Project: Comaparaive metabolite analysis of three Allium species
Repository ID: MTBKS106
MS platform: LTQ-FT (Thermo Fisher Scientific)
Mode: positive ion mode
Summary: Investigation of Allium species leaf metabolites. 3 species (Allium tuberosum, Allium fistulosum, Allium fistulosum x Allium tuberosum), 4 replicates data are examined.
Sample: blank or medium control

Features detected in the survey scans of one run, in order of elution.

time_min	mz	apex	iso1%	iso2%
56.12	818.398	1.7e4	-	-
56.12	553.589	1.6e4	-	-
56.12	822.405	1.5e4	-	-
56.12	810.320	1.3e4	-	-
56.12	535.272	1.3e4	-	-
56.12	811.842	9.1e3	-	-
56.12	267.948	7.0e3	-	-
56.12	611.309	4.3e3	-	-
56.15	609.220	1.2e4	-	-
56.15	829.410	7.7e3	-	-
56.15	810.275	7.2e3	85	-
56.15	810.248	6.3e3	-	-
56.17	1103.673	1.2e4	-	-
56.17	811.889	9.8e3	-	-
56.17	1218.604	7.4e3	-	-
56.17	378.028	5.7e3	-	-
56.20	312.998	3.0e4	-	-
56.20	821.902	1.7e4	-	-
56.20	309.986	1.1e4	-	-
56.20	810.502	7.7e3	-	-
56.20	265.951	6.6e3	-	-
56.20	811.957	4.6e3	-	-
56.24	267.953	5.9e3	-	-
56.27	541.274	6.1e3	-	-
56.29	810.259	7.8e3	-	-
56.32	236.184	5.0e4	-	-
56.32	307.997	4.4e4	-	-
56.32	415.449	1.8e4	-	-
56.32	810.805	1.1e4	-	-
56.32	268.955	9.8e3	-	-
56.32	1255.542	6.0e3	-	-
56.32	608.280	5.0e3	-	-
56.34	553.931	1.9e4	-	-
56.34	269.948	1.2e4	-	-
56.34	304.634	7.7e3	-	-
56.37	311.998	2.1e4	-	-
56.39	541.282	4.9e4	-	-
56.39	834.910	4.3e4	-	-
56.39	819.417	3.9e4	-	-
56.39	415.198	3.6e4	-	-
56.39	626.345	3.4e4	-	-
56.39	235.178	3.4e4	-	-
56.39	611.298	3.1e4	-	-
56.39	812.921	2.7e4	-	-
56.39	1116.555	2.2e4	-	-
56.39	811.940	2.0e4	-	-
56.39	821.399	1.7e4	-	-
56.39	553.270	1.6e4	-	-
56.39	1119.731	1.3e4	-	-
56.39	1361.208	1.3e4	-	-
56.39	829.846	1.3e4	-	-
56.39	811.048	1.2e4	-	-
56.39	312.005	1.0e4	-	-
56.41	818.901	9.0e3	-	-
56.41	609.204	5.6e3	-	-
56.44	810.480	1.2e4	-	-
56.44	267.948	6.4e3	-	-
56.46	235.183	2.7e4	-	-
56.49	820.156	9.4e3	-	-
56.49	810.786	8.2e3	-	-
56.49	1124.724	7.5e3	-	-
56.49	811.001	6.6e3	-	-
56.49	310.997	6.3e3	-	-
56.53	553.931	2.1e4	-	-
56.53	1217.602	8.2e3	-	-
56.56	810.803	6.8e3	-	-
56.56	609.207	6.3e3	-	-
56.58	626.281	8.6e3	-	-
56.58	378.040	7.2e3	-	-
56.58	304.634	6.5e3	-	-
56.58	236.186	6.1e3	-	-
56.63	984.317	1.0e4	-	-
56.63	986.311	8.2e3	-	-
56.66	812.379	5.1e3	-	-
56.68	570.818	1.0e4	-	-
56.68	811.473	7.3e3	-	-
56.73	236.184	4.5e4	-	-
56.75	380.034	3.3e4	-	-
56.78	829.410	7.2e3	-	-
56.78	810.777	4.7e3	-	-
56.83	609.313	2.1e4	-	-
56.83	1102.738	1.0e4	-	-
56.90	236.184	4.1e4	-	-
56.90	415.701	9.0e3	-	-
